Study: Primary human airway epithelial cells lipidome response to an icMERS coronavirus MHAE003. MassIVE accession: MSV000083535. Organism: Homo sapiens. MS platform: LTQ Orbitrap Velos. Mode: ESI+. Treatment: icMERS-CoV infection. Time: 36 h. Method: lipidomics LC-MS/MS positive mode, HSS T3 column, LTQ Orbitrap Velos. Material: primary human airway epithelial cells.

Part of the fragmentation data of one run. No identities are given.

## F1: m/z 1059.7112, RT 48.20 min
323.6881   29, 459.5072   23, 588.6549   23, 633.5212   24, 644.6004   38, 656.6823   30, 690.5901   91, 704.9026   23, 726.8357   31, 763.7115   43, 764.7345   82, 809.2921   21, 810.8971   54, 818.0291   25, 837.8860   25, 838.8037   81, 877.2240   21, 884.8627   29, 911.5726   25, 939.5728   20, 940.9535   67, 998.0294   55, 1000.1344   26, 1000.9644   29, 1009.5389   48, 1041.3273   39, 1042.0679   100, 1042.9950   52

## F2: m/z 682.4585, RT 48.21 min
184.2055   9, 186.1783   11, 398.4496   16, 452.4826   9, 519.7535   9, 521.5945   12, 525.7236   20, 527.5455   11, 541.7478   22, 570.7612   12, 583.5884   13, 584.6506   12, 606.7997   14, 608.6520   18, 619.7289   80, 621.9912   19, 622.8894   12, 624.9532   32, 637.7479   43, 638.9489   10, 639.6979   16, 646.8834   21, 647.8425   27, 655.7383   9, 664.1834   14, 664.8970   94, 665.8111   100, 674.0623   16

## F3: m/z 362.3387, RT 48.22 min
109.0934   14, 152.8563   7, 159.1609   12, 177.2302   9, 179.1952   8, 186.1276   9, 191.1831   8, 194.0451   6, 221.2144   12, 225.1991   15, 229.2905   10, 236.1430   16, 237.2820   8, 256.2349   8, 261.3008   13, 262.1524   9, 264.3255   11, 288.3503   8, 292.0741   13, 299.3550   6, 307.2695   16, 318.2452   7, 320.3541   9, 327.3468   24, 334.2141   7, 344.4063   100, 346.4091   8

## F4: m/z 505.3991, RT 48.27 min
123.1185   4, 151.1842   3, 222.0204   5, 279.2660   4, 282.1555   4, 283.1596   5, 319.3580   4, 326.2865   3, 331.3994   3, 362.3574   7, 432.7193   2, 445.6792   6, 446.3800   3, 447.4343   10, 448.0382   5, 455.8225   4, 459.6846   3, 465.7560   3, 469.7159   19, 475.7547   3, 477.4246   4, 487.7045   100, 488.5735   4, 495.2345   2, 497.2202   8

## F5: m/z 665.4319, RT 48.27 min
553.4973   2, 591.5543   10, 609.5165   38, 647.6277   100, 648.5709   2

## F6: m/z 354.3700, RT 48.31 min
103.1290   100, 175.1644   56, 337.4090   43

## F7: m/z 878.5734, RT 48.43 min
279.8385   11, 298.1394   11, 357.2456   11, 482.5367   8, 549.6178   12, 567.6611   12, 612.6432   10, 623.7080   11, 667.7281   9, 678.6484   13, 679.9186   8, 694.0348   28, 708.6753   9, 726.8145   12, 758.0458   11, 775.7610   17, 777.9563   11, 791.9137   12, 793.8184   100, 798.3584   48, 816.1157   20, 819.7692   33, 824.9949   10, 825.9210   9, 829.8324   11, 843.0594   11, 860.8206   76, 862.0154   47

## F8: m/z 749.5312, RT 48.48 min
184.0694   70, 185.1122   14, 339.3754   9, 390.4454   94, 391.4441   94, 392.4145   7, 445.0271   6, 483.5294   7, 487.8807   7, 493.2522   6, 516.2719   10, 563.8771   8, 564.7897   87, 608.7975   32, 625.7812   15, 651.8546   20, 673.6613   10, 689.7275   8, 690.7582   19, 691.8456   22, 693.6533   9, 706.3607   31, 709.2439   17, 713.9965   9, 731.0690   12, 731.8832   100, 732.8021   25, 742.1805   12

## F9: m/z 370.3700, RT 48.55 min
195.1471   4, 329.1656   6, 339.4209   100, 340.1947   5, 353.3378   5

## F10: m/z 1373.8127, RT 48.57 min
433.3343   27, 443.5284   14, 492.2960   22, 513.2789   19, 542.9292   26, 699.8768   100, 704.8054   16, 723.8494   37, 854.7148   24, 911.0691   22, 955.0093   35, 967.1132   18, 968.1217   41, 975.0599   17, 1039.5536   15, 1040.4839   17, 1129.6592   22, 1144.9620   15, 1211.1498   28, 1226.9901   15, 1247.8384   14, 1259.4102   20, 1264.1880   23, 1265.2443   23, 1283.2220   18, 1300.0171   23, 1310.5707   22, 1314.2787   61

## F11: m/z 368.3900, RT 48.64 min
125.1612   27, 126.1241   27, 132.0705   63, 283.3341   23, 327.3722   100, 338.7252   33

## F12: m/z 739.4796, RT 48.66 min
184.1034   96, 229.2839   6, 351.3865   11, 364.3847   35, 365.4269   7, 377.3886   71, 390.4683   19, 457.3873   6, 474.4921   8, 475.5796   30, 500.4887   12, 504.7801   7, 533.7384   6, 556.7363   9, 581.8118   6, 598.6498   25, 599.6959   100, 608.8680   12, 609.8058   8, 616.8186   7, 641.8107   6, 680.6614   40, 681.6461   44, 697.7108   13, 700.9056   7, 721.8331   26, 722.7406   97, 723.7321   20

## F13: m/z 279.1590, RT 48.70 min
149.0582   16, 204.0090   4, 205.0766   100

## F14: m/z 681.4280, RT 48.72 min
125.0001   4, 140.1071   3, 184.0732   96, 185.0770   33, 186.0775   34, 187.0811   8, 340.3205   5, 341.3246   7, 383.1402   3, 399.1306   2, 423.1747   2, 425.1514   12, 439.2026   14, 457.1772   26, 479.2358   12, 481.2134   63, 495.2688   11, 513.2401   100, 535.2972   26, 537.2759   65, 569.3020   23, 591.3599   21, 593.3380   13, 625.3593   4, 647.4223   17

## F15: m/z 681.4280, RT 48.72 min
184.1669   5, 185.1415   2, 569.4979   14, 591.5869   3, 625.5500   100, 626.2492   6, 647.6593   12

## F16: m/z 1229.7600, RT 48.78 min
325.3755   23, 571.2264   16, 677.1942   14, 694.6573   27, 705.4304   16, 734.8126   24, 837.9640   15, 864.1272   26, 903.0730   16, 939.0260   100, 973.3149   90, 994.0665   27, 1006.3336   28, 1009.0514   17, 1015.7764   52, 1026.3110   51, 1026.9835   19, 1037.6825   28, 1070.8293   19, 1103.3290   25, 1117.3267   54, 1143.3988   46, 1168.2410   30, 1171.8939   65, 1184.2550   28, 1211.3053   65, 1212.0376   79, 1212.9906   17

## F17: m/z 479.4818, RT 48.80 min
95.1055   9, 109.1440   100, 123.1665   100, 125.1408   92, 137.1507   64, 139.1685   51, 149.1638   15, 153.1241   46, 177.2114   16, 179.2033   57, 191.2378   45, 221.2152   20, 233.2937   36, 251.1654   10, 267.3083   9, 275.3412   21, 335.3827   16, 422.7360   12, 433.6897   10, 462.4613   12

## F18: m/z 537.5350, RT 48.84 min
95.0858   7, 149.0448   60, 150.0443   12, 167.0553   22, 221.0838   6, 223.0617   6, 227.0916   4, 281.0507   44, 282.0515   47, 291.1965   6, 299.0617   86, 300.0621   100, 341.0189   6, 344.9746   13, 345.9753   26, 359.0280   10, 360.0284   19, 402.7650   5, 415.0359   11, 416.0374   44, 419.8505   15, 490.4979   7, 491.1955   6

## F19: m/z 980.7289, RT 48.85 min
99.0443   3, 111.0443   3, 133.0862   2, 155.0707   2, 227.2008   98, 255.2321   39, 283.2636   100, 309.2793   7

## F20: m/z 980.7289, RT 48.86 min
227.2401   43, 227.8842   4, 255.3050   24, 283.3525   100, 309.3854   7, 487.5561   2, 543.5295   2, 963.3616   5, 963.9763   14

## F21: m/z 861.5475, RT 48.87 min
299.2092   3, 479.4652   3, 518.4664   6, 519.7296   6, 536.6738   4, 537.7167   5, 555.5262   11, 579.5386   3, 601.7157   100, 602.5891   7, 605.5620   4, 611.6840   3, 619.6288   3, 676.9796   10, 686.2090   4, 699.7913   3, 730.7252   7, 731.7125   4, 750.0433   4, 776.8254   7, 785.8396   4, 803.2786   3, 803.9005   7, 826.1957   3, 842.0548   3, 843.6769   22, 844.7628   17, 849.8259   3

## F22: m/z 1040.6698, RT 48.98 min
536.8516   23, 554.7095   8, 698.8732   2, 723.2522   3, 860.9340   10, 878.8782   15, 1022.9757   100, 1023.9602   3

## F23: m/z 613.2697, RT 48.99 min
340.1605   19, 355.2841   2, 356.2260   3, 357.2402   4, 358.2433   3, 594.9250   8, 596.3083   100, 597.0598   3

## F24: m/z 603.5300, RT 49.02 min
135.1750   9, 159.2063   9, 162.1846   8, 175.2160   21, 176.2272   10, 178.2163   19, 190.2364   11, 203.2099   9, 290.3626   18, 340.4079   42, 341.4043   29, 345.3820   57, 346.4291   100, 510.7493   12, 528.7414   16, 529.6938   21, 545.6758   14, 546.7331   9, 547.6036   16, 585.6552   70, 586.5872   14

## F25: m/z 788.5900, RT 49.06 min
184.1640   28, 601.8453   11, 602.8105   14, 603.7780   100, 604.8539   2, 730.7992   16, 770.9242   6

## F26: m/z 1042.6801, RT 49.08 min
498.5519   3, 518.8586   2, 522.1905   2, 536.7955   5, 537.8018   3, 538.7885   9, 555.7887   4, 556.7039   12, 678.4325   2, 719.0984   3, 738.8198   3, 755.8004   2, 775.8235   2, 861.8866   5, 862.9817   7, 879.8560   3, 880.9681   7, 923.8777   4, 936.6146   3, 943.9874   2, 949.4097   2, 951.8390   32, 993.0975   3, 994.1169   7, 1002.5043   3, 1007.9808   2, 1024.9135   100, 1025.9890   5

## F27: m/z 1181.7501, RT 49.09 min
308.7165   24, 318.1906   40, 439.5009   43, 512.2085   24, 579.3596   27, 610.2786   25, 640.6614   31, 658.5244   27, 734.9659   27, 737.7698   29, 792.7994   34, 813.5819   39, 861.7740   91, 902.8867   25, 908.5223   33, 929.7891   26, 944.3041   35, 944.9504   42, 965.7173   58, 999.4418   28, 1052.1531   51, 1055.5844   100, 1062.6965   27, 1110.2307   45, 1122.1219   33, 1135.5912   33, 1150.2980   45, 1164.1367   85

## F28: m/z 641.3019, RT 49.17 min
169.1512   6, 341.8121   5, 482.0803   5, 495.8724   8, 510.9240   6, 513.5939   7, 516.8046   17, 517.5969   18, 524.7968   14, 538.7515   14, 542.5162   6, 543.6297   9, 551.6444   5, 560.1166   9, 567.5540   5, 578.1219   6, 578.7663   6, 581.5714   6, 583.9081   8, 585.4668   100, 595.8111   7, 596.6591   37, 597.5652   6, 606.2341   8, 619.0296   5, 622.8839   52, 623.6946   53, 624.7413   28

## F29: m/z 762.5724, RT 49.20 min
184.0911   23, 185.0478   6, 186.0171   2, 575.7568   11, 576.6564   20, 577.6987   100, 578.8214   3, 621.8480   8, 702.6476   2, 704.7385   45, 744.9180   10

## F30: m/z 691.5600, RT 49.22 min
184.2025   100, 185.1974   34, 186.1538   14, 672.7742   5, 673.8271   21
